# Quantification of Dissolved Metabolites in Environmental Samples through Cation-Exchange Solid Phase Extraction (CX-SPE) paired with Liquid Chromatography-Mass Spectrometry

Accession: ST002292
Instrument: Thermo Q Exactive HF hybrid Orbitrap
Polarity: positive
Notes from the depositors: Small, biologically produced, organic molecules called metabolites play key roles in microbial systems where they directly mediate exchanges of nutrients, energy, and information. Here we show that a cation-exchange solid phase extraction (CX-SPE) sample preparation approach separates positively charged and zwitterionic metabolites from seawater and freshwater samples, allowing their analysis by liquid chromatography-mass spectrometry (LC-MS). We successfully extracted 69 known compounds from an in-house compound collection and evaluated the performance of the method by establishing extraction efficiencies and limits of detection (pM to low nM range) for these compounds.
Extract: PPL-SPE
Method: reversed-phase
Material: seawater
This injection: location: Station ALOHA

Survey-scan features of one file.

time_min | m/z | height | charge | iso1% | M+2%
0.77 | 101.116 | 1.0e5 | - | - | -
0.77 | 174.995 | 9.7e4 | - | - | -
0.77 | 167.068 | 9.2e4 | - | - | -
0.77 | 144.004 | 7.9e4 | - | - | -
0.77 | 186.028 | 7.8e4 | - | - | -
0.77 | 163.012 | 7.7e4 | - | - | -
0.77 | 333.116 | 7.1e4 | - | - | -
0.77 | 239.917 | 6.4e4 | - | - | -
0.78 | 169.072 | 3.6e5 | - | - | -
0.78 | 118.035 | 3.1e5 | - | - | -
0.78 | 102.022 | 2.6e5 | - | - | -
0.78 | 161.006 | 2.1e5 | - | - | -
0.78 | 246.955 | 2.0e5 | - | - | -
0.78 | 215.993 | 2.0e5 | - | - | -
0.78 | 99.980 | 2.0e5 | - | - | -
0.78 | 147.031 | 1.4e5 | - | - | -
0.78 | 137.998 | 1.3e5 | - | - | -
0.78 | 136.039 | 1.3e5 | - | - | -
0.78 | 160.022 | 1.2e5 | - | - | -
0.78 | 94.547 | 1.1e5 | - | - | -
0.78 | 230.913 | 9.1e4 | - | - | -
0.78 | 140.071 | 8.5e4 | - | - | -
0.78 | 245.063 | 7.7e4 | - | - | -
0.78 | 142.010 | 7.1e4 | - | - | -
0.78 | 202.993 | 5.4e5 | - | - | -
0.78 | 171.034 | 5.1e5 | - | - | -
0.78 | 233.959 | 4.7e5 | - | - | -
0.78 | 244.958 | 2.4e5 | - | - | -
0.78 | 235.957 | 1.9e5 | - | - | -
0.78 | 102.536 | 1.8e5 | - | - | -
0.78 | 136.994 | 1.7e5 | - | - | -
0.78 | 231.971 | 1.6e5 | - | - | -
0.78 | 260.936 | 1.6e5 | - | - | -
0.78 | 239.034 | 1.5e5 | - | - | -
0.78 | 270.905 | 1.1e5 | - | - | -
0.78 | 267.955 | 1.0e5 | - | - | -
0.78 | 163.003 | 8.2e4 | - | - | -
0.78 | 237.920 | 8.1e4 | - | - | -
0.78 | 118.991 | 8.0e4 | - | - | -
0.78 | 247.948 | 7.5e4 | - | - | -
0.78 | 108.081 | 7.3e4 | - | - | -
0.78 | 166.086 | 7.2e4 | - | - | -
0.78 | 246.134 | 7.0e4 | - | - | -
0.78 | 241.911 | 6.2e4 | - | - | -
0.78 | 165.051 | 6.0e4 | - | - | -
0.79 | 199.029 | 4.3e5 | - | - | -
0.79 | 156.984 | 2.9e5 | - | - | -
0.79 | 160.018 | 2.0e5 | - | - | -
0.79 | 101.026 | 1.7e5 | - | - | -
0.79 | 115.958 | 1.5e5 | - | - | -
0.79 | 262.933 | 1.2e5 | - | - | -
0.79 | 315.095 | 1.1e5 | - | - | -
0.79 | 133.968 | 1.1e5 | - | - | -
0.79 | 198.010 | 1.0e5 | - | - | -
0.79 | 228.084 | 1.0e5 | - | - | -
0.79 | 220.154 | 9.3e4 | - | - | -
0.79 | 142.086 | 9.3e4 | - | - | -
0.79 | 249.937 | 8.9e4 | - | - | -
0.79 | 191.054 | 8.6e4 | - | - | -
0.79 | 169.564 | 8.1e4 | - | - | -
0.79 | 159.560 | 6.4e4 | - | - | -
0.79 | 331.073 | 6.3e4 | - | - | -
0.79 | 127.073 | 3.5e5 | - | - | -
0.79 | 185.023 | 1.3e5 | - | - | -
0.79 | 347.131 | 7.9e4 | - | - | -
0.80 | 168.565 | 5.5e5 | 2 | 15 | -
0.80 | 172.018 | 1.6e5 | - | - | -
0.80 | 158.981 | 1.0e5 | - | - | -
0.80 | 244.902 | 9.2e4 | - | - | -
0.80 | 131.011 | 8.3e4 | - | - | -
0.80 | 144.024 | 7.7e4 | - | - | -
0.80 | 198.001 | 7.5e4 | - | - | -
0.80 | 262.050 | 3.2e5 | - | - | -
0.80 | 148.039 | 3.1e5 | - | - | -
0.80 | 454.978 | 2.8e5 | - | - | -
0.80 | 159.055 | 2.6e5 | - | - | -
0.80 | 168.016 | 1.7e5 | - | - | -
0.80 | 416.051 | 1.6e5 | - | - | -
0.80 | 139.112 | 1.5e5 | - | - | -
0.80 | 171.138 | 1.4e5 | - | - | -
0.80 | 448.961 | 1.3e5 | - | - | -
0.80 | 512.937 | 1.1e5 | - | - | -
0.80 | 198.074 | 8.4e4 | - | - | -
0.80 | 354.089 | 8.1e4 | - | - | -
0.80 | 161.063 | 6.6e4 | - | - | -
0.80 | 434.981 | 6.3e4 | - | - | -
0.81 | 218.529 | 1.4e5 | - | - | -
0.81 | 432.984 | 1.4e5 | - | - | -
0.81 | 230.041 | 1.2e5 | - | - | -
0.81 | 456.975 | 1.2e5 | - | - | -
0.81 | 393.035 | 1.2e5 | - | - | -
0.81 | 538.951 | 1.1e5 | - | - | -
0.81 | 113.096 | 1.1e5 | - | - | -
0.81 | 395.024 | 6.7e4 | - | - | -
0.81 | 193.084 | 6.1e4 | - | - | -
0.81 | 153.074 | 3.9e5 | - | - | -
0.81 | 208.529 | 3.8e5 | - | - | -
0.81 | 421.031 | 3.1e5 | - | - | -
0.81 | 494.987 | 3.0e5 | - | - | -
0.81 | 119.069 | 2.9e5 | - | - | -
